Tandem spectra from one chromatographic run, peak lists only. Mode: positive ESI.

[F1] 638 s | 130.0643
{"mz": [84.0756, 86.0723, 87.0710, 98.0585, 99.1155, 102.1188, 112.1036],
 "intensity": [100, 11, 30, 7, 3, 25, 15]}

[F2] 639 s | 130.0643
{"mz": [84.0929, 85.1093, 87.0243, 102.0722],
 "intensity": [100, 9, 40, 27]}

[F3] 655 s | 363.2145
{"mz": [121.1101, 249.2133, 267.2649, 269.2751, 281.2534, 291.2744, 297.2602, 309.2763, 327.2906, 345.2834],
 "intensity": [12, 9, 26, 13, 17, 18, 22, 61, 100, 58]}

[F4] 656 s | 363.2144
{"mz": [121.0821, 251.2520, 267.2245, 269.2816, 281.2442, 291.2529, 297.2772, 309.3021, 327.3024, 345.2986],
 "intensity": [10, 8, 28, 15, 15, 17, 22, 58, 100, 60]}

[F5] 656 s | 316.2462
{"mz": [155.1446, 257.2534, 271.1355, 298.2809, 299.1628],
 "intensity": [21, 100, 4, 6, 3]}

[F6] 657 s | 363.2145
{"mz": [121.1032, 267.2394, 269.2477, 281.2471, 291.2896, 297.2621, 309.2808, 327.2859, 345.2791, 363.2189],
 "intensity": [11, 29, 15, 16, 18, 21, 62, 100, 59, 22]}

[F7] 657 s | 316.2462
{"mz": [155.1554, 257.2571, 271.1190, 288.2143, 298.3138, 299.2104],
 "intensity": [21, 100, 5, 3, 7, 3]}

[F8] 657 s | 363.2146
{"mz": [121.0998, 249.2244, 267.2863, 269.2705, 281.2452, 291.2681, 297.2574, 309.2966, 327.3216, 345.3379],
 "intensity": [10, 9, 29, 14, 16, 17, 22, 63, 100, 58]}

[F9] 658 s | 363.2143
{"mz": [121.1587, 267.2224, 269.2295, 279.2357, 281.2237, 291.2506, 297.2234, 309.2711, 327.2526, 345.2945],
 "intensity": [12, 30, 16, 10, 18, 20, 23, 67, 100, 62]}

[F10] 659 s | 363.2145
{"mz": [121.0970, 241.1988, 267.2592, 269.2409, 281.2522, 291.2430, 297.2564, 309.3005, 327.2822, 345.2930],
 "intensity": [10, 8, 28, 13, 16, 15, 21, 57, 100, 54]}

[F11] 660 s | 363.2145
{"mz": [121.1509, 249.2848, 267.3143, 269.3197, 281.2946, 291.3236, 297.3336, 309.3458, 327.3623, 345.3616],
 "intensity": [12, 10, 31, 17, 15, 15, 22, 65, 100, 55]}

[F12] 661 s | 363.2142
{"mz": [121.1049, 249.1844, 267.2173, 269.2449, 281.2467, 291.2345, 297.2561, 309.2303, 327.2714, 345.2849],
 "intensity": [11, 8, 25, 16, 16, 15, 22, 58, 100, 57]}

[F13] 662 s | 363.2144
{"mz": [121.1070, 267.2612, 269.2799, 281.2849, 291.2810, 297.2421, 309.2931, 315.2687, 327.2946, 345.2995],
 "intensity": [11, 26, 14, 16, 17, 20, 65, 9, 100, 57]}

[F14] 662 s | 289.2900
{"mz": [106.1462, 107.0993],
 "intensity": [100, 8]}

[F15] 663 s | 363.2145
{"mz": [121.1288, 267.2729, 269.2799, 281.2844, 291.3036, 297.2959, 309.2933, 327.3196, 345.2938, 363.2188],
 "intensity": [12, 29, 15, 15, 19, 23, 59, 100, 58, 20]}

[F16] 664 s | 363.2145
{"mz": [121.1136, 241.2095, 267.2659, 269.2627, 281.2811, 291.2860, 297.2970, 309.2973, 327.2978, 345.2809],
 "intensity": [11, 8, 27, 14, 15, 18, 20, 58, 100, 58]}

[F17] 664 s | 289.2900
{"mz": [88.1317, 89.1222, 102.1435, 106.1423, 107.1239, 244.3431, 270.3569, 271.3707],
 "intensity": [29, 3, 6, 100, 10, 4, 56, 18]}

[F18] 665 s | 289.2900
{"mz": [89.1242, 107.1295, 245.3004, 257.1400],
 "intensity": [32, 100, 23, 4]}

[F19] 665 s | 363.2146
{"mz": [121.1405, 251.2435, 267.2939, 269.2831, 281.3054, 291.3471, 297.2991, 309.3298, 327.3177, 345.3379],
 "intensity": [11, 8, 27, 16, 14, 17, 22, 60, 100, 60]}

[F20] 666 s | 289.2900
{"mz": [88.1343, 102.1589, 106.1411, 107.1220, 244.3509, 270.3741, 271.3515],
 "intensity": [22, 10, 61, 5, 6, 100, 20]}

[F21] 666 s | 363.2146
{"mz": [121.1137, 249.1826, 267.2627, 269.2357, 281.2656, 291.2352, 297.2637, 309.2820, 327.2817, 345.3093],
 "intensity": [10, 10, 29, 14, 16, 14, 22, 58, 100, 55]}

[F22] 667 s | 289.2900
{"mz": [89.1134, 107.1466, 202.2275, 215.1350],
 "intensity": [33, 100, 5, 3]}

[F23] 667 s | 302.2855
{"mz": [104.0813, 131.1099, 132.1010, 173.0983, 183.1273, 201.1497, 202.1356, 228.2177, 246.2269, 285.2314],
 "intensity": [13, 7, 43, 11, 21, 100, 36, 9, 17, 51]}

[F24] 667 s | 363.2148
{"mz": [121.0910, 267.2607, 269.2249, 281.2791, 291.2787, 297.2666, 309.2637, 327.2859, 345.3260, 363.2102],
 "intensity": [11, 27, 16, 16, 15, 23, 58, 100, 57, 9]}

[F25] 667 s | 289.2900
{"mz": [88.1125, 89.1217, 106.1298, 107.1376],
 "intensity": [34, 5, 100, 15]}

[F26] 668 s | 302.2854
{"mz": [131.1459, 132.1236, 173.1680, 183.2002, 201.1761, 202.1689, 219.2206, 228.2890, 246.2959, 285.2682],
 "intensity": [7, 43, 13, 22, 100, 39, 5, 9, 18, 43]}

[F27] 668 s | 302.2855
{"mz": [104.0772, 131.0968, 132.0919, 173.1256, 183.1486, 201.1524, 202.1172, 228.2198, 246.2516, 285.2396],
 "intensity": [17, 11, 52, 14, 21, 100, 38, 8, 16, 30]}

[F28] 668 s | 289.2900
{"mz": [88.0993, 89.0966, 106.1162, 107.1226, 271.3371],
 "intensity": [35, 3, 100, 9, 47]}

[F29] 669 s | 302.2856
{"mz": [104.1424, 131.1191, 132.1116, 173.1236, 183.1238, 201.1480, 202.1532, 228.2466, 246.3007, 285.1856],
 "intensity": [24, 16, 71, 11, 19, 100, 42, 10, 17, 27]}

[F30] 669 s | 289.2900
{"mz": [107.1431, 201.1884, 202.2196, 243.3081, 257.1506],
 "intensity": [100, 4, 8, 4, 7]}

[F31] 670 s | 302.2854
{"mz": [104.0999, 131.0961, 132.0804, 158.1361, 173.1341, 183.1467, 201.1181, 202.1261, 246.2837, 285.2096],
 "intensity": [29, 19, 83, 12, 14, 20, 100, 43, 18, 21]}

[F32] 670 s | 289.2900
{"mz": [88.1177, 102.1298, 106.1286, 107.0950, 270.3269, 271.3241],
 "intensity": [21, 10, 52, 6, 100, 31]}

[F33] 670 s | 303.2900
{"mz": [131.1683, 132.1477, 133.1324, 158.2005, 173.1588, 176.1638, 183.1779, 201.1806, 202.1451, 246.2879],
 "intensity": [25, 100, 10, 16, 12, 13, 20, 81, 50, 14]}

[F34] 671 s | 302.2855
{"mz": [104.0616, 131.1184, 132.1094, 158.1364, 173.1036, 183.1237, 201.1599, 202.1386, 246.2314, 285.2032],
 "intensity": [30, 19, 83, 13, 12, 23, 100, 45, 17, 21]}

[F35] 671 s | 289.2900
{"mz": [102.1300, 106.1165, 107.1145, 226.2797],
 "intensity": [24, 100, 5, 3]}

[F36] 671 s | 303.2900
{"mz": [104.1337, 131.1592, 132.1424, 133.1309, 158.1822, 176.1833, 183.1945, 201.2015, 202.1661, 246.3109],
 "intensity": [37, 26, 100, 12, 17, 12, 16, 77, 50, 13]}

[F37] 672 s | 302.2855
{"mz": [104.0745, 131.1232, 132.0901, 158.1536, 173.1255, 183.1630, 201.1404, 202.1432, 246.2773, 285.2600],
 "intensity": [24, 20, 81, 12, 11, 21, 100, 38, 17, 14]}

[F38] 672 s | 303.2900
{"mz": [132.1344, 133.1067, 150.1536, 158.1665, 173.1834, 176.1562, 183.1658, 201.2035, 202.1634, 246.2530],
 "intensity": [100, 10, 8, 14, 10, 11, 17, 81, 53, 12]}

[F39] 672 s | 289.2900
{"mz": [106.1333, 107.0816, 226.2667],
 "intensity": [100, 4, 4]}

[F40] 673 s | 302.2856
{"mz": [103.0867, 104.0823, 131.1211, 132.1208, 158.1371, 183.1760, 201.1407, 202.1454, 246.2865, 285.2946],
 "intensity": [11, 27, 20, 79, 11, 21, 100, 45, 15, 16]}

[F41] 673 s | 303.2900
{"mz": [103.1431, 131.1499, 132.1120, 133.1194, 158.1645, 176.1580, 183.1935, 201.1852, 202.1447, 246.2742],
 "intensity": [14, 27, 100, 12, 15, 11, 18, 77, 49, 13]}

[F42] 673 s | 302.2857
{"mz": [103.1051, 104.0942, 131.1107, 132.1057, 173.1459, 183.1443, 201.1540, 202.1469, 246.2612, 285.2266],
 "intensity": [12, 28, 22, 84, 13, 22, 100, 41, 17, 16]}

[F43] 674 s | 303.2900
{"mz": [132.1358, 133.0997, 150.1394, 158.1833, 173.1584, 176.1756, 183.1893, 201.1506, 202.1634, 246.2640],
 "intensity": [100, 9, 7, 15, 11, 11, 18, 72, 48, 12]}

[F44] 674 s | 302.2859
{"mz": [104.1379, 131.1467, 132.1465, 150.1890, 158.2009, 173.1708, 176.1987, 183.2011, 201.2056, 202.1984],
 "intensity": [30, 21, 86, 8, 12, 14, 10, 22, 100, 41]}

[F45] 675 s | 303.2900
{"mz": [103.1355, 104.1285, 131.1640, 132.1215, 133.1160, 158.1812, 183.1646, 201.1768, 202.1495, 246.2878],
 "intensity": [14, 35, 26, 100, 10, 14, 16, 69, 46, 12]}

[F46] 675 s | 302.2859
{"mz": [104.0743, 131.1217, 132.0958, 158.1335, 173.0944, 183.1552, 201.1548, 202.1299, 246.2523, 285.2460],
 "intensity": [26, 20, 80, 11, 12, 18, 100, 37, 16, 11]}

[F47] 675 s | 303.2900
{"mz": [132.1376, 133.1125, 150.1272, 158.1679, 173.1628, 176.1792, 183.1492, 201.1786, 202.1443, 246.2608],
 "intensity": [100, 8, 8, 17, 11, 12, 18, 80, 43, 13]}

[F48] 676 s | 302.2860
{"mz": [103.1317, 104.1128, 131.1345, 132.1244, 158.1869, 173.1706, 183.1603, 201.1691, 202.1591, 246.2962],
 "intensity": [12, 32, 21, 84, 14, 12, 19, 100, 44, 17]}

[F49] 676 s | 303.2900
{"mz": [133.1468, 150.1526, 173.1789, 176.1870, 183.1764, 184.2035, 201.2151, 202.1915, 203.1422, 228.2322],
 "intensity": [14, 11, 13, 15, 24, 8, 100, 63, 9, 10]}

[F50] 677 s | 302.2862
{"mz": [103.0901, 104.0734, 131.1140, 132.0848, 158.1403, 173.1236, 183.1171, 201.1490, 202.1328, 246.2565],
 "intensity": [14, 32, 23, 93, 12, 12, 24, 100, 45, 16]}

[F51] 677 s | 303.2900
{"mz": [132.1526, 133.1179, 150.1425, 158.1689, 173.1822, 176.1699, 183.1947, 201.1550, 202.1728, 246.2801],
 "intensity": [100, 9, 9, 16, 11, 12, 17, 71, 41, 11]}

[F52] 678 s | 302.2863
{"mz": [103.1198, 104.1087, 131.1168, 132.1189, 158.1427, 173.1683, 183.1714, 201.1759, 202.1448, 246.2786],
 "intensity": [14, 33, 25, 100, 16, 13, 21, 92, 42, 16]}

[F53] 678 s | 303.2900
{"mz": [104.1400, 132.1479, 133.1317, 150.1553, 158.1935, 173.1725, 176.1742, 183.2002, 201.1892, 202.1859],
 "intensity": [35, 100, 9, 8, 17, 8, 11, 15, 60, 37]}

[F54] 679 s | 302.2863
{"mz": [103.0670, 104.0704, 131.1331, 132.0626, 158.1434, 176.1466, 183.1254, 201.1361, 202.1188, 246.2902],
 "intensity": [13, 34, 26, 100, 15, 12, 19, 81, 35, 14]}

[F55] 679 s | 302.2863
{"mz": [103.1258, 104.1118, 131.1475, 132.1193, 158.1785, 176.1969, 183.1972, 201.2289, 202.1869, 246.2563],
 "intensity": [14, 32, 27, 100, 17, 12, 18, 77, 37, 15]}

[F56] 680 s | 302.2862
{"mz": [103.1215, 104.1008, 131.1053, 132.1210, 158.1427, 176.1724, 183.1615, 201.1512, 202.1613, 246.2660],
 "intensity": [16, 36, 26, 100, 16, 14, 19, 71, 34, 15]}

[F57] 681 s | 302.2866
{"mz": [103.1124, 104.0994, 131.1375, 132.1072, 158.1636, 176.1365, 183.1763, 201.1376, 202.1534, 246.2665],
 "intensity": [14, 32, 26, 100, 14, 11, 19, 83, 41, 15]}

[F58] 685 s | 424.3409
{"mz": [147.1406, 161.1435, 165.1551, 175.1615, 179.1529, 189.1498, 245.2808, 263.2751, 269.2408, 365.3846],
 "intensity": [26, 28, 25, 34, 27, 31, 100, 68, 24, 27]}

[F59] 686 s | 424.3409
{"mz": [147.1560, 161.1456, 165.1653, 175.1672, 179.1525, 189.1638, 245.2896, 255.2205, 263.3107, 365.3917],
 "intensity": [23, 26, 22, 34, 28, 32, 100, 22, 65, 28]}

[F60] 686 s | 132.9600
{"mz": [87.0822, 88.0449, 88.9386, 101.0085, 105.1090],
 "intensity": [7, 5, 100, 79, 27]}

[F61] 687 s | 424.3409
{"mz": [147.1418, 161.1859, 165.1806, 175.1568, 179.1577, 189.1686, 245.2654, 255.2597, 263.3010, 365.3761],
 "intensity": [25, 31, 25, 38, 26, 32, 100, 23, 65, 30]}

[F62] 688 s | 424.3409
{"mz": [147.1624, 165.1826, 175.1866, 179.1769, 189.2313, 245.3062, 255.2512, 269.2249, 283.2999, 365.4079],
 "intensity": [26, 23, 40, 27, 29, 100, 23, 25, 26, 31]}

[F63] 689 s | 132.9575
{"mz": [88.9540, 89.9971, 91.1246, 101.0411, 105.1041, 119.0490],
 "intensity": [100, 4, 6, 91, 33, 3]}

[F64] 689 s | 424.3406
{"mz": [133.1239, 147.1434, 161.1232, 165.1509, 175.1685, 179.1582, 189.1466, 245.2899, 263.2872, 365.3619],
 "intensity": [23, 26, 29, 25, 34, 27, 30, 100, 65, 33]}

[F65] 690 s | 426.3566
{"mz": [157.0349, 241.1840, 247.2842, 255.1893, 265.2808, 269.2168, 283.2189, 297.2676, 311.2815, 367.3161],
 "intensity": [13, 19, 34, 27, 59, 31, 37, 36, 30, 100]}

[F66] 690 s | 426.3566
{"mz": [157.0631, 241.1927, 247.2969, 255.2143, 265.3205, 269.2367, 283.2722, 297.2899, 311.3076, 367.3628],
 "intensity": [14, 16, 36, 24, 50, 30, 36, 30, 27, 100]}

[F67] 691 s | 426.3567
{"mz": [157.0450, 241.2038, 247.2972, 255.1891, 265.2934, 269.2413, 283.2747, 297.2863, 311.3086, 367.3243],
 "intensity": [14, 18, 36, 28, 59, 33, 41, 34, 35, 100]}

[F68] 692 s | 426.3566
{"mz": [149.1590, 157.0846, 227.1848, 241.1964, 255.2173, 269.2538, 283.3026, 297.2903, 311.3261, 367.4021],
 "intensity": [10, 14, 11, 20, 23, 33, 43, 35, 33, 100]}

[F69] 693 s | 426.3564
{"mz": [157.0837, 227.2123, 241.2386, 255.2394, 269.2659, 283.2825, 297.3332, 311.3319, 325.3432, 367.4359],
 "intensity": [13, 11, 18, 26, 32, 42, 35, 31, 11, 100]}

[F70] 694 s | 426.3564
{"mz": [157.0633, 163.1599, 241.2137, 247.2860, 255.2124, 269.2370, 283.2943, 297.3092, 311.3235, 367.3455],
 "intensity": [11, 10, 17, 34, 28, 31, 37, 32, 31, 100]}

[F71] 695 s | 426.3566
{"mz": [157.0620, 241.2010, 247.3080, 255.2539, 265.3305, 269.2536, 283.2580, 297.2938, 311.3241, 367.3635],
 "intensity": [12, 16, 34, 25, 50, 31, 37, 31, 26, 100]}

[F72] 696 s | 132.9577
{"mz": [87.0502, 88.0915, 88.9891, 91.1276, 101.0486, 105.1004, 119.1506],
 "intensity": [9, 4, 79, 5, 100, 22, 3]}

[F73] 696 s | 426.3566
{"mz": [157.0918, 241.1984, 247.3041, 255.2265, 265.3083, 269.2457, 283.2690, 297.3167, 311.3196, 367.3691],
 "intensity": [12, 15, 33, 24, 50, 31, 39, 31, 28, 100]}

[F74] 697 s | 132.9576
{"mz": [86.1111, 87.0557, 88.9583, 101.0189, 105.0906],
 "intensity": [4, 8, 100, 89, 18]}

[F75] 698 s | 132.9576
{"mz": [87.1000, 88.0997, 89.0155, 91.0714, 101.0161, 105.1345],
 "intensity": [9, 4, 100, 5, 94, 18]}

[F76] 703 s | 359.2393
{"mz": [185.2036, 299.0947, 303.2644, 313.2866, 315.2719, 327.3312, 329.2292, 331.0695, 341.3324, 342.1740],
 "intensity": [31, 100, 11, 31, 17, 44, 11, 16, 78, 12]}

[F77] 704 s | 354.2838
{"mz": [103.0854, 175.0999, 337.3230],
 "intensity": [100, 82, 21]}

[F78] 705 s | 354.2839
{"mz": [103.1056, 175.1121, 337.1963],
 "intensity": [100, 86, 25]}

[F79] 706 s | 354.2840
{"mz": [103.0959, 175.1422, 337.3212],
 "intensity": [100, 89, 23]}

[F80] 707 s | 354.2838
{"mz": [103.1255, 175.1105, 337.3620],
 "intensity": [100, 91, 22]}

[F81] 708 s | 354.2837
{"mz": [103.1213, 175.1336, 337.3675],
 "intensity": [100, 82, 22]}

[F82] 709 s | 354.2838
{"mz": [103.0819, 175.1074, 337.1595],
 "intensity": [100, 87, 25]}

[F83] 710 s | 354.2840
{"mz": [103.1009, 175.1091, 337.1814],
 "intensity": [100, 84, 24]}

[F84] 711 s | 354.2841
{"mz": [103.1361, 175.0964, 337.2393],
 "intensity": [100, 80, 26]}

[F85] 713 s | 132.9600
{"mz": [87.0299, 88.9829, 90.0330, 101.0443, 105.1182],
 "intensity": [6, 61, 3, 100, 11]}

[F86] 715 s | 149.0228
{"mz": [85.0556, 92.9542, 107.1404, 116.9546, 119.0614, 121.0441, 122.1313, 131.0705],
 "intensity": [5, 11, 16, 100, 12, 84, 4, 5]}

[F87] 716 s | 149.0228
{"mz": [85.0102, 105.1404, 117.0406, 119.1052, 121.0806, 130.0946, 131.1465, 135.0719],
 "intensity": [3, 3, 100, 21, 91, 4, 15, 3]}

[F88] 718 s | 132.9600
{"mz": [86.9790, 88.9631, 100.9905, 105.0222],
 "intensity": [6, 60, 100, 11]}

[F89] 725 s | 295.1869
{"mz": [183.0520, 232.9258, 245.2656, 251.1819, 262.3312, 263.3195, 264.1795, 265.1339, 267.2235, 277.2678],
 "intensity": [42, 100, 6, 8, 7, 22, 7, 11, 6, 39]}

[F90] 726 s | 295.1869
{"mz": [183.0870, 232.9008, 251.1665, 252.2810, 263.2371, 264.2426, 265.2220, 267.2628, 277.2676, 280.2523],
 "intensity": [52, 100, 8, 6, 24, 8, 13, 5, 37, 4]}

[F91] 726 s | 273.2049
{"mz": [111.0870, 129.0616, 143.0616, 161.0704, 215.1737, 227.1605, 228.2181, 229.1523, 241.1395],
 "intensity": [4, 7, 79, 100, 4, 6, 4, 4, 20]}

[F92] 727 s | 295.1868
{"mz": [183.0730, 232.8904, 233.9465, 238.2751, 251.0663, 263.2492, 265.0929, 267.3112, 277.3084, 280.2956],
 "intensity": [64, 100, 8, 4, 11, 18, 13, 8, 31, 5]}

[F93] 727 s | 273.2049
{"mz": [129.0550, 143.0700, 161.0741, 241.2059],
 "intensity": [4, 70, 100, 14]}

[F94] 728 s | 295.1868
{"mz": [183.1059, 232.9017, 238.2247, 249.2586, 251.1250, 252.2534, 263.2704, 264.1702, 265.1265, 277.2913],
 "intensity": [88, 100, 12, 8, 11, 7, 31, 8, 18, 52]}

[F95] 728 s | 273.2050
{"mz": [111.1312, 129.1027, 143.1088, 161.0891, 227.1499, 228.2001, 230.2156, 241.2002],
 "intensity": [5, 5, 73, 100, 4, 4, 3, 16]}

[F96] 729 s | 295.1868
{"mz": [183.0193, 232.8718, 233.8748, 238.2091, 245.3071, 251.1854, 263.2706, 265.2251, 267.1325, 277.3264],
 "intensity": [60, 100, 7, 10, 7, 8, 24, 12, 10, 27]}

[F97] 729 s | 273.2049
{"mz": [111.1206, 129.0608, 143.1003, 161.0627, 228.2019, 230.2460, 241.1648],
 "intensity": [3, 5, 68, 100, 5, 3, 15]}

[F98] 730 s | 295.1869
{"mz": [183.0494, 232.8989, 250.1708, 251.1725, 252.2568, 253.2387, 263.2953, 265.2474, 277.2958, 280.2335],
 "intensity": [50, 100, 5, 12, 4, 5, 20, 12, 30, 6]}

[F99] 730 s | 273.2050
{"mz": [111.0726, 129.1258, 143.0428, 161.0414, 227.1774, 228.1148, 229.1953, 230.2458, 241.1479],
 "intensity": [3, 7, 84, 100, 4, 7, 4, 3, 19]}

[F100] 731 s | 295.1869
{"mz": [183.0507, 232.9134, 233.9635, 238.2386, 251.0573, 263.2947, 264.3038, 265.2028, 267.2809, 277.2625],
 "intensity": [38, 100, 5, 4, 10, 14, 6, 10, 7, 22]}

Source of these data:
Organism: Homo sapiens
Mass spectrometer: LTQ Orbitrap Velos (Thermo Scientific)
Study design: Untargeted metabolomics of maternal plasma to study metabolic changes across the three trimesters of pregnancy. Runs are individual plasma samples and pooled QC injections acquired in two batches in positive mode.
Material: maternal plasma
Data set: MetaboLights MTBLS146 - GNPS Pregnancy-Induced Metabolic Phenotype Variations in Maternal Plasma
